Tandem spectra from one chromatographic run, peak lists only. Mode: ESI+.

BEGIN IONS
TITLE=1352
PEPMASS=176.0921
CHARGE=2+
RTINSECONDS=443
70.066 25
71.050 12
98.061 21
111.082 19
116.071 51
129.105 100
130.065 10
130.086 11
134.082 11
158.081 39
END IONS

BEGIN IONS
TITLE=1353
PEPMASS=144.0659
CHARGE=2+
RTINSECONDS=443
55.055 5
56.050 4
70.066 21
74.061 5
82.066 13
96.223 4
98.061 100
98.097 17
102.056 33
144.066 69
END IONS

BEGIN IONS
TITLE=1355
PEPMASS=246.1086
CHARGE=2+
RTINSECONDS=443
114.067 100
246.109 21
END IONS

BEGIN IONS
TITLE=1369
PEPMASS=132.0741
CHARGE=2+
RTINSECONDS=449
86.097 100
END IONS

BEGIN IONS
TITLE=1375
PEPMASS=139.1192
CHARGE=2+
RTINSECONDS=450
81.045 26
92.111 100
122.072 15
139.118 5
END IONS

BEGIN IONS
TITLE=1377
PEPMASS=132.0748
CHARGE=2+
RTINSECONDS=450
86.097 100
END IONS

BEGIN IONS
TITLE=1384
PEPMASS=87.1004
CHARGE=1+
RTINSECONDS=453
54.126 7
56.537 6
73.935 6
77.182 8
77.347 6
80.738 6
87.100 100
END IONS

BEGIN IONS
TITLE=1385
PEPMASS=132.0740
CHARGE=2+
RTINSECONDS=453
86.097 100
END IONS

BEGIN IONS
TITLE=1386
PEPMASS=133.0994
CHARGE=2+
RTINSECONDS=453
86.097 23
87.100 100
END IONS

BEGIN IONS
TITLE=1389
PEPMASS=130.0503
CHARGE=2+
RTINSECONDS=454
56.050 5
84.045 100
130.050 23
END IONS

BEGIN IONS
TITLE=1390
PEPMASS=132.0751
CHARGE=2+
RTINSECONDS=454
86.097 100
END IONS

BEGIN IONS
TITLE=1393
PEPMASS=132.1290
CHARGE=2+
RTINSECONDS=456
86.097 100
END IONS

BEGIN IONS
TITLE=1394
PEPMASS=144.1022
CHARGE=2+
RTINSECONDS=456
56.050 6
68.050 7
70.066 6
74.024 13
74.061 19
84.045 5
98.061 48
98.097 60
102.056 100
144.102 78
END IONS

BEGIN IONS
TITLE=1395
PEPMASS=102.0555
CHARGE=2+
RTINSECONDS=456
56.050 30
58.066 6
74.024 100
74.061 46
76.734 5
83.736 6
84.045 28
85.029 6
91.860 5
102.055 61
END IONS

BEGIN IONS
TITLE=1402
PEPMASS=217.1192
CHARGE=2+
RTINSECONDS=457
56.050 11
70.066 37
74.061 32
116.071 100
144.081 9
199.108 8
217.119 40
END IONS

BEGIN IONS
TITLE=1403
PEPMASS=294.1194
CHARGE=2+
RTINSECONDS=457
84.045 15
96.045 25
126.055 27
132.102 14
133.106 9
138.055 100
144.066 24
168.066 40
186.076 47
276.108 52
END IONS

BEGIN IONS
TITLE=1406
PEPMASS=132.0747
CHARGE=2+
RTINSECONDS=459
86.097 100
END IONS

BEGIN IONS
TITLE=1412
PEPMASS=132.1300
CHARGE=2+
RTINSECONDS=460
86.097 100
END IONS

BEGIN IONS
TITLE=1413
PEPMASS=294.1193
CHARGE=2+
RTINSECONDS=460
84.045 12
96.045 22
126.055 25
132.102 14
133.106 13
138.055 100
144.066 24
168.066 42
186.076 50
276.108 55
END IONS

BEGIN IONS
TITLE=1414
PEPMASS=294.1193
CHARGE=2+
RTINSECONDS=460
84.045 16
96.045 24
126.055 32
132.102 15
133.106 13
138.055 100
144.066 26
168.066 42
186.076 53
276.108 57
END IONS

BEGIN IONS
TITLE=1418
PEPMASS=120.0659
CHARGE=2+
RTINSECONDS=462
56.050 31
74.061 100
102.055 7
103.055 12
120.066 11
END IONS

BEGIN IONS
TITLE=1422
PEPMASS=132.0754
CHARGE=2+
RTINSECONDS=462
86.097 100
END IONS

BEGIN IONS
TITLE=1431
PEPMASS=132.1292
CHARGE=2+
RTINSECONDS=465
86.097 100
END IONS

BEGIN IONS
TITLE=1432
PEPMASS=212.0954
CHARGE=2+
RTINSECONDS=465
58.066 4
59.050 1
72.082 4
88.076 1
90.092 3
123.011 3
168.070 1
212.095 100
END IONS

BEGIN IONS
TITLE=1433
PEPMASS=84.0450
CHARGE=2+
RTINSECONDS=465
56.050 39
76.583 2
77.939 2
79.921 2
80.088 2
80.190 2
84.045 100
91.975 2
91.992 2
96.534 2
END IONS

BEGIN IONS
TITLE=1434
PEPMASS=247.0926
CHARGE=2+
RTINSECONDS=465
71.014 3
85.029 7
90.056 21
97.029 7
111.056 6
114.067 4
115.039 5
115.071 3
157.061 11
247.092 100
END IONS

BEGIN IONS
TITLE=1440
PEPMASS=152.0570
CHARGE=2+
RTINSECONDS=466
59.050 1
73.066 1
82.041 2
107.035 1
110.035 9
110.072 4
128.046 3
134.060 7
135.030 13
152.057 100
END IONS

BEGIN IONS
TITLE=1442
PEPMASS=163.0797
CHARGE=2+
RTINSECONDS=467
56.050 32
74.061 28
84.045 53
85.048 98
102.056 29
103.059 49
117.075 100
121.069 31
131.054 51
163.079 36
END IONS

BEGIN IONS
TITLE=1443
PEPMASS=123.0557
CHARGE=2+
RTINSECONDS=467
68.050 5
81.045 100
95.061 44
123.056 90
END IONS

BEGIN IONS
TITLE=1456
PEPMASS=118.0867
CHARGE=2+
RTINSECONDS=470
58.066 18
59.074 16
72.082 2
118.087 100
END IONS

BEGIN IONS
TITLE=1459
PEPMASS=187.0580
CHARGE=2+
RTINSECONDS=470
70.066 32
116.071 100
187.058 39
END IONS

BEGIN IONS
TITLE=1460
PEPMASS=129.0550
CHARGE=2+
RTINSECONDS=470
55.055 43
59.050 9
83.050 100
101.060 92
129.055 10
END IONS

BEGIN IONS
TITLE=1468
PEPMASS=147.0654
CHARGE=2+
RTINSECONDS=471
55.055 41
57.034 13
59.050 9
83.050 89
101.060 100
129.055 11
END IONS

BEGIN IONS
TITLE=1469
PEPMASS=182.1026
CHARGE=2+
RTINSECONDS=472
55.055 7
57.034 15
83.050 13
101.060 100
129.055 36
147.065 22
END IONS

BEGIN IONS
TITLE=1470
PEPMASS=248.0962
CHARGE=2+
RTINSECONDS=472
70.066 18
90.056 15
91.059 6
113.072 5
114.055 9
158.065 8
159.077 5
185.092 7
231.098 18
248.096 100
END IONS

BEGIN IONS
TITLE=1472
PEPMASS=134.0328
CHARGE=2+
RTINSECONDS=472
77.251 3
77.945 4
80.576 4
86.097 100
86.363 4
87.100 18
88.104 26
107.880 5
134.033 13
151.939 4
END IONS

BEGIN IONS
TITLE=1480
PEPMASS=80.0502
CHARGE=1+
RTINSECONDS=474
53.040 2
80.050 100
END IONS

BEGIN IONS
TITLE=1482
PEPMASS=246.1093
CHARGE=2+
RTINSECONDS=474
73.029 5
114.067 100
246.109 47
END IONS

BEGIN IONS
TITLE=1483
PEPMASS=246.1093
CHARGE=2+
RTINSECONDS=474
73.029 4
114.067 100
246.109 49
END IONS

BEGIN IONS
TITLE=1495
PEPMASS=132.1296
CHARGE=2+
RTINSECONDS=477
69.071 11
86.097 100
END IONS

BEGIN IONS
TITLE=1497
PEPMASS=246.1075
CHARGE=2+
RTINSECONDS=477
73.029 4
114.067 100
246.109 50
END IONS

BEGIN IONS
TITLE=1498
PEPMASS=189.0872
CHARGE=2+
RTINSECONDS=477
84.045 58
129.066 5
130.050 100
143.082 4
147.077 7
172.061 14
END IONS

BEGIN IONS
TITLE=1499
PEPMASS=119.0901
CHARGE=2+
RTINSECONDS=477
58.066 7
59.069 9
59.074 6
60.077 9
119.090 100
END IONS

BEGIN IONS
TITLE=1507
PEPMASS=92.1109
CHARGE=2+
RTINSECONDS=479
61.065 19
74.087 77
77.329 4
77.353 4
80.828 5
84.537 4
86.365 5
88.514 5
92.111 100
107.881 6
END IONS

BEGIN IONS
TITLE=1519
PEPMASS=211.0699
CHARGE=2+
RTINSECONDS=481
77.219 2
77.250 2
77.319 2
80.718 2
84.431 2
84.510 2
84.517 2
88.368 2
194.042 22
211.069 100
END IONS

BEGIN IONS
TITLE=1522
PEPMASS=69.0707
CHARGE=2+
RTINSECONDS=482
62.844 71
69.071 91
77.185 92
77.216 71
77.944 72
80.564 84
84.359 100
84.365 82
84.425 83
86.362 75
END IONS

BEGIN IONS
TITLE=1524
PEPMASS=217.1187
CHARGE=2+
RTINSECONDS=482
56.050 9
70.066 38
74.061 39
116.071 100
199.109 10
217.119 51
END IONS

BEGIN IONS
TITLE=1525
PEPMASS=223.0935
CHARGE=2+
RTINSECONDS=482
95.025 7
112.051 100
END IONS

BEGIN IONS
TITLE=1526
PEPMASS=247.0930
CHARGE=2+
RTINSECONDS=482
71.014 2
85.029 6
90.056 19
97.029 5
111.056 6
115.039 5
124.087 3
133.061 3
157.061 12
247.092 100
END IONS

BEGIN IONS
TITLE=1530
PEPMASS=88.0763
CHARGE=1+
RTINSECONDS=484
70.066 28
88.076 100
END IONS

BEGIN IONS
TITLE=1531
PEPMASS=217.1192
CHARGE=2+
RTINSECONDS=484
56.050 7
70.066 40
74.061 35
116.071 100
199.108 11
217.119 47
END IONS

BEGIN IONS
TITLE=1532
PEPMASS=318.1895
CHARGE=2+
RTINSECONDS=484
55.055 5
60.082 6
83.086 4
85.029 29
139.076 2
157.086 11
175.097 19
259.118 9
300.357 3
318.191 100
END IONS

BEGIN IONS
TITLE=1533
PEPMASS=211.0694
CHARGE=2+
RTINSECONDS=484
76.546 2
77.939 2
80.020 2
86.360 2
107.870 2
118.438 2
152.032 2
184.475 2
194.043 22
211.069 100
END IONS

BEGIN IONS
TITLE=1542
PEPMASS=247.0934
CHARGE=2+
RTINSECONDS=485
69.034 2
85.029 7
88.040 1
90.056 19
97.029 7
111.056 5
115.040 5
124.087 6
157.061 16
247.092 100
END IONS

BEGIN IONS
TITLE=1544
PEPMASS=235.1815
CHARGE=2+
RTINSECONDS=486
58.066 8
86.097 100
118.087 40
235.181 46
END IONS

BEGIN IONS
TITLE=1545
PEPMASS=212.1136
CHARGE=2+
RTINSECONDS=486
58.066 52
61.029 34
72.082 43
85.029 49
91.040 80
97.029 26
123.011 28
127.039 32
145.050 52
163.060 100
END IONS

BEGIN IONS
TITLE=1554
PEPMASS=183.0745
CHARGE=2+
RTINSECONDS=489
74.098 3
74.103 2
77.358 2
84.505 2
101.108 5
102.064 7
107.628 2
112.037 16
148.068 2
183.074 100
END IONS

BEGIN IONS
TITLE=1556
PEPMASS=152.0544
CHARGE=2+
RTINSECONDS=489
56.050 76
63.007 51
89.023 7
102.056 21
104.053 8
106.049 100
110.036 6
134.060 9
135.028 69
152.056 66
END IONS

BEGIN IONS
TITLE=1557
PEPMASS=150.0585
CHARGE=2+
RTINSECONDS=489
56.050 76
61.012 53
74.024 6
74.061 5
87.027 8
102.056 23
104.053 100
133.032 70
150.059 23
END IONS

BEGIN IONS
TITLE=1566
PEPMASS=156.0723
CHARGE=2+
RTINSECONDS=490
60.057 73
63.018 44
77.028 5
78.068 5
91.040 6
107.066 21
109.064 100
138.049 70
156.072 24
END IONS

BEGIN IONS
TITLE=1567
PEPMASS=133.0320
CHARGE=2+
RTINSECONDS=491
58.996 4
61.012 33
69.071 4
70.074 12
85.011 3
85.029 7
86.097 21
87.027 56
87.100 100
133.032 40
END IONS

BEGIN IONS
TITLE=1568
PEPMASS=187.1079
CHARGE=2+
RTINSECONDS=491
70.066 32
84.045 3
113.000 18
116.071 100
145.061 3
187.108 31
END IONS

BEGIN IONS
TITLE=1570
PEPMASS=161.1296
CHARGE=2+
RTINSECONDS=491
90.056 100
115.087 21
END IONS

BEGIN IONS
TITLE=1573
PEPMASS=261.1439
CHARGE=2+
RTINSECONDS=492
56.050 6
84.045 57
86.097 80
130.050 14
132.102 100
198.113 17
244.118 22
261.144 55
END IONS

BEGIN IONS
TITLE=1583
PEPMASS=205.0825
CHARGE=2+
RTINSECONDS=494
60.045 13
102.055 10
118.065 25
130.050 11
132.081 6
143.073 7
144.081 6
146.060 25
159.092 5
188.071 100
END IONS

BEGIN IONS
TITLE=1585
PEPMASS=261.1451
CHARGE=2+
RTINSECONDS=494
56.050 5
84.045 45
86.097 72
130.050 14
132.102 100
198.113 18
244.118 19
261.145 50
END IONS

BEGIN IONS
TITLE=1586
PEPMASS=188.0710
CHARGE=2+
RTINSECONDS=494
91.055 11
114.067 8
115.055 10
118.065 42
142.065 5
143.073 15
144.081 20
146.060 100
170.060 6
188.071 75
END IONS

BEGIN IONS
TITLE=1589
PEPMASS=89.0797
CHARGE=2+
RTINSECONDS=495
71.069 26
72.045 1
72.082 5
89.080 100
END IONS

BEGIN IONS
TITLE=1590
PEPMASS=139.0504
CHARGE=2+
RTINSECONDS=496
66.035 3
74.087 8
92.111 70
93.045 28
95.061 12
121.040 50
139.050 100
END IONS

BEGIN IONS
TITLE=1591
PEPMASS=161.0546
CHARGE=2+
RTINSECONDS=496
90.056 100
115.087 24
143.081 5
END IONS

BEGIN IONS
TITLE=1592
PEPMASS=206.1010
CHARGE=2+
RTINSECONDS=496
60.045 4
118.066 8
119.069 18
144.076 5
145.085 4
146.060 5
147.064 23
160.095 6
188.072 5
189.074 100
END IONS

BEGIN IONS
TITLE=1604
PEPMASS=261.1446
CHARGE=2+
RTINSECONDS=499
56.050 5
84.045 49
86.097 72
130.050 14
132.102 100
198.113 17
244.118 20
261.145 54
END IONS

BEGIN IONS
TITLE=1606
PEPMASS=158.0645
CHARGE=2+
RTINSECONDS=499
60.057 9
82.053 10
83.057 18
83.061 9
84.064 20
111.055 19
112.059 100
140.044 5
140.082 7
158.065 91
END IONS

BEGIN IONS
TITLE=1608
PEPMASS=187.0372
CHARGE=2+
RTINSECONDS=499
70.066 21
86.097 3
113.000 100
116.071 68
128.107 5
145.133 7
END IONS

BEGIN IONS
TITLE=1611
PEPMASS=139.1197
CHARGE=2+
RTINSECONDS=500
54.126 3
58.935 3
74.088 11
77.398 3
92.111 100
93.045 28
95.061 15
121.040 60
END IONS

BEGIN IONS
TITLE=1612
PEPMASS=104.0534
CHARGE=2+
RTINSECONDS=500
56.050 32
61.012 100
86.061 5
END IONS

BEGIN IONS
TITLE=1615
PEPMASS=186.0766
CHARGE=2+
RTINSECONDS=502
60.045 15
84.045 11
96.045 34
97.029 12
98.061 20
126.055 44
138.055 100
144.066 83
168.065 20
186.076 43
END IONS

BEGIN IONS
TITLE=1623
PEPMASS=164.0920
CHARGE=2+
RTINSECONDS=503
56.050 12
73.029 3
74.061 11
75.045 17
85.029 3
100.076 7
118.087 100
146.081 11
152.895 4
164.092 58
END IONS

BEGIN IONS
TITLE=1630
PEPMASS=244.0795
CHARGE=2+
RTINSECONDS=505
70.066 1
83.061 1
84.045 2
112.051 4
116.071 1
143.031 1
226.069 7
226.118 4
227.102 3
244.079 100
END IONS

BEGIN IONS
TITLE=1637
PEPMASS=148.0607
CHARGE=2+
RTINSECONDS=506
57.035 5
74.007 6
76.701 4
84.082 4
85.029 100
86.355 4
87.851 3
102.055 37
107.869 4
131.034 14
END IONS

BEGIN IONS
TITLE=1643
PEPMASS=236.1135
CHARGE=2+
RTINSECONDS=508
84.045 49
86.097 45
87.100 24
96.045 20
126.055 100
138.055 59
144.066 45
168.066 24
186.076 55
204.087 60
END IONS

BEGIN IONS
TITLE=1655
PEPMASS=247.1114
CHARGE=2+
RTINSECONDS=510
57.034 4
90.055 4
114.067 100
115.071 70
124.087 7
134.053 4
183.076 5
201.087 5
229.082 9
247.112 39
END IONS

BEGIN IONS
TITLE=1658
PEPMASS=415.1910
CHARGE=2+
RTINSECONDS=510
84.045 16
96.045 10
126.055 18
138.055 13
144.066 9
186.076 25
204.087 55
236.113 100
300.334 10
398.166 13
END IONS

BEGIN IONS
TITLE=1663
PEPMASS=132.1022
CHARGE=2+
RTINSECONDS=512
69.071 10
86.097 100
132.103 3
END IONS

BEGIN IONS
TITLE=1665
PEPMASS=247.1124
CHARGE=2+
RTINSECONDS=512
57.034 5
90.055 4
114.067 100
115.070 70
124.087 10
157.061 4
183.077 5
201.088 8
229.081 10
247.112 30
END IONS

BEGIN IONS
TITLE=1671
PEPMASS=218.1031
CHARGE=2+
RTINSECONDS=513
70.066 23
84.045 15
116.071 17
117.075 19
126.091 17
134.045 12
154.086 100
172.097 86
200.092 31
218.102 83
END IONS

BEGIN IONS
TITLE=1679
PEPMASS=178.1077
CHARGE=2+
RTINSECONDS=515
56.050 87
59.050 7
74.024 22
74.061 24
84.045 10
102.055 83
132.102 100
178.108 67
END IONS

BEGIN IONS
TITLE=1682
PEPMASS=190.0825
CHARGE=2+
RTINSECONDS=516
59.061 15
84.045 4
85.040 35
88.040 9
101.072 51
130.050 25
131.045 100
145.061 9
147.077 17
173.056 20
END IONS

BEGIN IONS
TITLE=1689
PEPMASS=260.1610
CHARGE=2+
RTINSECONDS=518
72.082 19
84.045 17
96.045 8
114.092 43
131.118 100
138.091 8
197.129 27
242.150 4
243.134 21
260.161 56
END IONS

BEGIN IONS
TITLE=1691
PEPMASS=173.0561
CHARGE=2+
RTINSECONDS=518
59.061 20
85.040 53
86.097 14
101.071 24
131.045 100
132.102 6
END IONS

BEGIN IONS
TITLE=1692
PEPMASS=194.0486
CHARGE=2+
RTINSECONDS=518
58.996 17
100.022 41
112.022 14
146.027 100
153.040 27
158.027 60
158.081 21
176.037 15
176.092 65
194.048 33
END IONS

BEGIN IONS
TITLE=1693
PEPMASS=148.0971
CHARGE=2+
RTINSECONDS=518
57.034 5
67.055 5
74.024 21
84.082 75
85.029 100
102.055 30
102.092 21
130.086 17
131.034 13
148.097 18
END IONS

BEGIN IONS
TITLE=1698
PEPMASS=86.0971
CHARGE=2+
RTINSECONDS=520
57.058 6
58.937 4
69.071 28
74.440 4
77.885 3
77.921 3
77.940 4
77.945 4
86.097 100
93.229 3
END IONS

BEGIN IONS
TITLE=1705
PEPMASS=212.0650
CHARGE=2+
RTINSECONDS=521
58.066 100
59.050 16
72.082 73
88.077 28
90.092 50
123.011 58
151.048 25
168.068 21
169.059 56
195.037 10
END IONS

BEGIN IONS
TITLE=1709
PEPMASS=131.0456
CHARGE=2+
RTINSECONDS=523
85.040 100
85.085 7
131.045 33
END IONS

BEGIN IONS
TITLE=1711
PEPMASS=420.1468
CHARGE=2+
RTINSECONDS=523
199.069 1
258.095 3
300.340 1
420.148 100
END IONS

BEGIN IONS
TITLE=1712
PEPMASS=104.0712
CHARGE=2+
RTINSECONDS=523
58.066 100
86.061 5
104.071 27
END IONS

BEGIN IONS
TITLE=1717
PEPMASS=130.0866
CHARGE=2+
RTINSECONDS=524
56.050 4
84.082 100
130.087 44
END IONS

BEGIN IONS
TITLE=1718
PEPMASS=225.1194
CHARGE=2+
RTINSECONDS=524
58.996 8
60.082 8
85.029 22
86.991 10
105.001 10
128.032 9
155.604 100
284.186 14
300.326 8
328.211 9
END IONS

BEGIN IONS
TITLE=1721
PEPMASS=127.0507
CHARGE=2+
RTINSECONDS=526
81.045 100
127.051 33
END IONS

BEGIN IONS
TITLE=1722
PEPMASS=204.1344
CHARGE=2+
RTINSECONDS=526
60.045 8
84.045 22
96.045 22
98.061 12
126.055 48
138.055 100
144.066 43
168.066 27
186.076 22
204.134 16
END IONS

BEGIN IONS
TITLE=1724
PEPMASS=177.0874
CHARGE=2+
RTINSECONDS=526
70.066 56
71.050 100
88.076 10
99.045 3
114.055 13
117.055 6
131.082 47
134.081 14
160.061 26
177.087 11
END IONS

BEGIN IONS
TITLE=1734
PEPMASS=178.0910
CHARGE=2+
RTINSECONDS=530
56.050 76
59.050 6
71.050 4
72.053 6
74.024 16
74.061 22
84.045 9
102.055 78
132.102 100
END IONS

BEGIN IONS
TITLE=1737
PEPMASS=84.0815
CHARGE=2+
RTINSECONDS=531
55.055 1
56.050 16
67.055 2
69.058 1
77.254 1
80.735 1
84.082 100
88.413 1
88.468 1
96.228 1
END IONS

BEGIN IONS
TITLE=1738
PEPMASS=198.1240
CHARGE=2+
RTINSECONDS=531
60.082 27
68.050 17
71.061 6
74.097 24
95.061 100
154.134 90
198.124 41
END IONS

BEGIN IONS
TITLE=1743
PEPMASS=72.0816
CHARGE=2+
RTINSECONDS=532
53.040 4
55.055 100
56.050 5
57.058 27
72.082 89
END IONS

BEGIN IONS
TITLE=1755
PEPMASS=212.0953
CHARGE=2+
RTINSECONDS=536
58.066 5
59.050 1
72.082 4
88.076 1
90.092 3
123.011 3
168.069 1
212.095 100
END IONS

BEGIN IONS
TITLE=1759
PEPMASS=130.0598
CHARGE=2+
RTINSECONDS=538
56.050 4
84.082 100
END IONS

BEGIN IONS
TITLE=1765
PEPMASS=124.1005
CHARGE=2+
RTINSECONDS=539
59.069 18
77.092 100
END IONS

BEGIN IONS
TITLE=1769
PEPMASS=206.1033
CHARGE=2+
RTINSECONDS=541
56.050 18
84.045 46
96.081 39
124.076 12
132.045 10
142.087 27
160.097 62
170.082 60
188.093 21
206.103 100
END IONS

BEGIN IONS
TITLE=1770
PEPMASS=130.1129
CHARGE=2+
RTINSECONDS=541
56.050 4
84.082 100
END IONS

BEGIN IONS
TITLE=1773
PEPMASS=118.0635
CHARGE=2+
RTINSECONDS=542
55.055 14
72.082 100
END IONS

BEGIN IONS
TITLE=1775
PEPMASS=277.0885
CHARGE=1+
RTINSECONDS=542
84.045 1
102.092 1
148.097 2
223.144 1
277.090 100
END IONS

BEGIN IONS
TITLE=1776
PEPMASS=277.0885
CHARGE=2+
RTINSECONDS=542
84.045 1
102.092 1
148.097 2
277.090 100
END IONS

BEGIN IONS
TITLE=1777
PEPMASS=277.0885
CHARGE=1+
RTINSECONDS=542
84.045 1
102.092 1
148.097 2
277.090 100
END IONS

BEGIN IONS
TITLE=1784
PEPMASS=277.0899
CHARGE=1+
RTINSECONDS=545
148.097 1
277.090 100
END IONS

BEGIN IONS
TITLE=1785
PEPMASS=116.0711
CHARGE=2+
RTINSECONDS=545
70.066 100
116.071 29
END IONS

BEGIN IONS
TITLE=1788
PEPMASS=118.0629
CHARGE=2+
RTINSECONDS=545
55.055 16
72.082 100
END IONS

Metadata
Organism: Homo sapiens
Instrument: Thermo Q Exactive HF hybrid Orbitrap
Run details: time: infancy; material: feces; clinical group: peanut allergic; allergic infant: Allergic infant; chromatography: HILIC; SeQuant ZIC-pHILIC (150 x 2.1 mm,5um)
Dataset: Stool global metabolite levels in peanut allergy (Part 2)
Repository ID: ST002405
